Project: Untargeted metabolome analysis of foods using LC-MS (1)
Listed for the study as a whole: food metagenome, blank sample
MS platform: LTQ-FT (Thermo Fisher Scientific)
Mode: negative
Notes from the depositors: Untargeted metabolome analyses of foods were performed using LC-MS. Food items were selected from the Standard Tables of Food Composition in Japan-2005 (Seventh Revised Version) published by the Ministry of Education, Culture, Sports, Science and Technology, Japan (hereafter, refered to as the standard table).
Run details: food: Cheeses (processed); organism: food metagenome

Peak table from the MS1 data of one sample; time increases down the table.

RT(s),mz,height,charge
2927,669.398,1.0e6,1
2927,995.565,3.5e5,2
2929,1018.568,3.7e5,2
2929,951.464,1.7e5,1
2930,1353.698,3.0e6,1
2930,1253.607,5.4e5,1
2932,1253.660,7.6e6,1
2932,817.430,1.8e5,1
2936,791.504,4.2e5,1
2944,1063.532,4.1e5,1
2944,1128.573,2.7e5,1
2946,1071.552,5.3e5,1
2946,1365.704,2.7e5,2
2948,1226.655,2.6e5,1
2948,788.313,1.8e5,1
2966,909.419,4.6e5,1
2966,1414.748,2.6e5,2
2968,923.482,6.0e5,1
2970,1254.181,2.7e5,2
2976,1002.530,2.4e5,1
2976,1428.802,2.3e5,1
2978,1210.665,4.8e5,2
2980,867.451,2.5e5,2
2982,889.460,4.6e6,2
2982,1195.673,5.0e5,1
2987,709.413,2.1e5,1
2996,1075.103,2.5e6,2
2996,1052.102,1.9e6,2
3005,1140.485,6.2e5,1
3014,932.453,2.0e5,1
3020,1212.582,4.1e5,1
3022,984.545,1.8e5,2
3026,1352.727,1.3e6,1
3028,1466.780,5.6e5,1
3032,1030.544,2.9e5,2
3037,774.909,3.3e5,2
3043,768.463,2.8e6,1
3043,1107.550,4.2e5,1
3054,966.565,6.4e6,1
3058,1151.608,6.9e5,2
